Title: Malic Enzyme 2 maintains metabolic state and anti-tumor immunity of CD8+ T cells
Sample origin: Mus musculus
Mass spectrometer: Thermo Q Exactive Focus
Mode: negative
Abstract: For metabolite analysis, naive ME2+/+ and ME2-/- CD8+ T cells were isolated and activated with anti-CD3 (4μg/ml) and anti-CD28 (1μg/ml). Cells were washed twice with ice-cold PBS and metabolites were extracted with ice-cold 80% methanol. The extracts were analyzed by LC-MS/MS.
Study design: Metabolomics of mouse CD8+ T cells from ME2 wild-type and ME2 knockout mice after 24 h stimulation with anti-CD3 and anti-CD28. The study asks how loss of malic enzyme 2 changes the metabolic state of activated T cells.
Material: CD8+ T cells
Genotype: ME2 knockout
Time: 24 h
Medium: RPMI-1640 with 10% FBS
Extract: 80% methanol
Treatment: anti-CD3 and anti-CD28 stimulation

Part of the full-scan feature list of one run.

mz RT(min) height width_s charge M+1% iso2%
112.923 10.09 2.5e5 35 - - -
187.073 10.09 2.5e5 5 - - -
130.084 10.09 1.3e5 11 - - -
187.098 10.10 3.8e5 5 1 10 -
95.980 10.10 2.0e5 21 - - -
164.000 10.10 1.9e5 15 - - -
173.057 10.10 1.5e5 5 - - -
228.932 10.10 1.4e5 13 - - -
134.973 10.10 1.3e5 9 - - -
172.958 10.12 6.4e5 36 - - -
201.021 10.12 2.2e5 45 - - -
204.971 10.12 1.9e5 29 - - -
269.965 10.12 1.9e5 16 - - -
126.905 10.12 1.8e5 4 - - -
125.007 10.12 1.3e5 22 - - -
119.017 10.13 1.7e6 13 1 5 -
121.030 10.13 8.3e5 11 - - -
76.970 10.13 7.5e5 26 - - -
176.984 10.13 5.2e5 5 - - -
154.948 10.13 2.6e5 44 - - -
155.002 10.15 3.8e5 70 - - -
277.084 10.15 1.4e5 18 - - -
73.030 10.16 6.8e5 38 - - -
106.041 10.18 8.9e5 5 - - -
172.958 10.18 6.8e5 7 - - -
146.966 10.21 1.5e6 5 - - -
101.061 10.21 1.4e5 53 - - -
127.002 10.22 1.7e6 10 - - -
112.986 10.22 8.2e5 9 - - -
151.061 10.22 3.4e5 25 - - -
261.223 10.24 1.5e5 67 - - -
205.160 10.25 3.9e5 61 - - -
130.086 10.25 1.5e5 8 - - -
114.937 10.27 1.5e6 12 1 3 -
119.017 10.27 1.4e6 10 - - -
242.177 10.27 1.6e5 83 - - -
146.966 10.29 1.5e6 5 - - -
174.993 10.29 7.1e5 4 - - -
126.905 10.29 2.3e5 5 - - -
106.041 10.30 1.8e6 6 - - -
109.041 10.30 2.2e5 5 - - -
132.057 10.30 2.1e5 6 - - -
232.966 10.32 1.5e5 39 - - -
146.966 10.33 1.5e6 33 - - -
325.185 10.33 1.5e5 77 - - -
112.986 10.36 8.1e5 5 - - -
94.981 10.38 1.8e6 8 - - -
157.124 10.42 6.3e5 70 - - -
172.958 10.42 5.9e5 26 - - -
176.984 10.42 4.1e5 10 - - -
182.989 10.42 2.4e5 257 - - -
179.038 10.42 2.1e5 36 - - -
127.002 10.44 2.0e6 14 - - -
112.986 10.44 8.3e5 5 - - -
109.041 10.47 4.3e5 5 - - -
283.164 10.50 1.3e5 8 - - -
94.981 10.51 1.6e6 19 - - -
198.075 10.51 3.1e5 16 - - -
114.936 10.53 1.6e6 15 - - -
212.091 10.53 1.1e6 12 1 10 -
121.030 10.53 8.8e5 5 - - -
142.021 10.53 7.1e5 5 - - -
288.077 10.53 3.3e5 15 1 13 -
215.065 10.53 2.3e5 14 - - -
188.046 10.53 1.7e5 34 - - -
127.002 10.54 2.2e6 5 - - -
119.017 10.54 1.3e6 29 - - -
232.925 10.54 1.3e5 46 - - -
176.984 10.56 2.9e5 7 - - -
252.970 10.57 1.6e5 72 - - -
181.072 10.59 2.5e5 11 - - -
73.030 10.62 6.5e5 73 - - -
157.124 10.62 5.6e5 98 - - -
112.986 10.64 9.2e5 31 - - -
208.935 10.64 1.4e5 26 - - -
141.924 10.67 2.7e5 279 - - -
176.984 10.67 2.7e5 12 - - -
158.911 10.67 1.3e5 34 - - -
216.998 10.70 2.6e5 5 - - -
143.992 10.70 2.2e5 21 - - -
141.021 10.70 1.4e5 24 - - -
156.913 10.71 3.9e5 170 - - -
179.038 10.71 1.6e5 26 - - -
360.977 10.73 1.8e5 11 - - -
129.976 10.73 1.5e5 16 - - -
181.072 10.74 3.4e5 9 - - -
192.959 10.74 1.9e5 69 - - -
216.996 10.74 1.9e5 12 - - -
106.041 10.76 1.6e6 5 - - -
202.027 10.76 5.3e5 13 - - -
216.997 10.76 2.7e5 12 - - -
158.911 10.76 1.4e5 33 - - -
91.030 10.76 1.4e5 5 - - -
121.030 10.77 9.4e5 19 - - -
156.991 10.77 6.0e5 89 - - -
223.020 10.77 3.8e5 121 - - -
188.972 10.77 3.6e5 24 - - -
114.936 10.79 1.3e6 6 - - -
228.205 10.79 2.8e5 308 - - -
209.005 10.80 1.4e5 25 - - -
299.007 10.82 1.4e6 21 1 10 3
199.171 10.82 1.2e6 109 - - -
374.993 10.82 6.7e5 11 1 8 -
148.044 10.82 6.3e5 10 - - -
187.010 10.82 5.3e5 39 - - -
171.103 10.82 4.4e5 17 - - -
284.991 10.82 4.1e5 17 - - -
181.072 10.82 3.5e5 5 - - -
381.010 10.82 3.4e5 17 - - -
236.993 10.82 3.0e5 36 - - -
283.029 10.82 2.5e5 65 - - -
215.052 10.82 2.3e5 193 1 17 57
230.047 10.82 2.1e5 12 - - -
359.016 10.82 1.7e5 14 - - -
366.994 10.82 1.6e5 15 - - -
456.996 10.82 1.5e5 9 - - -
106.041 10.83 1.9e6 4 - - -
146.966 10.83 1.4e6 4 - - -
220.996 10.83 6.5e5 65 1 8 -
203.023 10.83 6.1e5 28 - - -
109.041 10.83 2.5e5 5 - - -
132.057 10.83 2.1e5 3 - - -
91.030 10.83 1.9e5 5 - - -
231.979 10.83 1.8e5 15 - - -
174.993 10.88 1.8e6 39 - - -
181.072 10.88 3.9e5 5 - - -
176.984 10.88 2.3e5 8 - - -
271.005 10.89 7.1e5 6 - - -
79.957 10.89 3.1e5 7 - - -
367.106 10.91 2.3e5 8 - - -
114.936 10.94 1.3e6 21 - - -
119.017 10.94 1.0e6 11 - - -
216.997 10.94 2.0e5 9 - - -
121.030 10.95 8.2e5 7 - - -
112.923 10.95 2.5e5 110 - - -
181.072 10.97 4.5e5 4 - - -
121.030 11.01 9.2e5 8 - - -
112.986 11.03 8.4e5 9 - - -
113.025 11.03 3.1e5 40 - - -
216.997 11.03 2.1e5 18 - - -
179.056 11.05 1.2e6 47 - - -
174.993 11.06 1.7e6 4 - - -
176.984 11.06 2.4e5 23 - - -
324.984 11.06 1.4e5 57 - - -
146.966 11.08 1.0e6 10 - - -
181.072 11.08 5.5e5 11 - - -
305.024 11.08 2.2e5 43 - - -
338.999 11.09 2.5e5 59 1 12 -
106.041 11.12 6.7e5 3 - - -
115.040 11.12 6.1e5 36 - - -
456.996 11.14 1.3e5 35 - - -
94.981 11.15 1.0e6 7 - - -
146.966 11.15 9.5e5 13 - - -
202.029 11.15 2.4e5 38 - - -
322.968 11.15 1.7e5 42 - - -
211.002 11.18 2.1e5 7 - - -
328.985 11.20 1.3e5 35 - - -
174.993 11.21 2.0e6 52 - - -
256.996 11.21 3.3e5 68 - - -
180.067 11.23 9.2e5 16 - - -
114.937 11.24 1.2e6 5 - - -
119.017 11.24 1.0e6 12 - - -
121.030 11.27 1.0e6 9 - - -
115.040 11.27 5.8e5 5 - - -
79.957 11.27 2.6e5 7 - - -
130.088 11.29 4.8e5 157 - - -
106.041 11.29 3.9e5 3 - - -
109.041 11.30 2.0e5 4 - - -
126.003 11.32 7.6e5 11 - - -
115.040 11.32 6.2e5 5 - - -
187.010 11.32 4.8e5 30 - - -
203.023 11.33 5.5e5 43 - - -
203.991 11.33 2.2e5 18 - - -
94.981 11.35 1.4e6 26 - - -
181.072 11.36 9.2e5 14 - - -
112.986 11.36 8.5e5 15 - - -
141.021 11.36 2.0e5 14 - - -
143.021 11.36 1.9e5 143 - - -
126.012 11.36 1.4e5 11 - - -
332.982 11.36 1.3e5 38 - - -
126.003 11.39 1.3e6 4 - - -
128.035 11.42 3.2e5 3 - - -
430.115 11.42 1.9e5 5 - - -
176.984 11.42 1.6e5 8 - - -
446.004 11.42 1.4e5 19 - - -
127.001 11.44 2.2e6 5 - - -
208.985 11.44 1.2e6 32 - - -
79.957 11.44 6.5e5 9 - - -
196.995 11.44 3.3e5 29 - - -
191.995 11.44 3.0e5 33 - - -
492.135 11.44 1.6e5 5 - - -
180.067 11.45 1.3e6 6 - - -
114.936 11.45 1.2e6 20 - - -
364.001 11.45 3.5e5 19 - - -
126.012 11.45 2.1e5 7 - - -
266.019 11.45 1.5e5 21 - - -
206.011 11.47 1.3e6 19 - - -
75.009 11.47 1.1e6 7 - - -
121.030 11.47 1.0e6 13 - - -
200.174 11.47 2.0e5 88 - - -
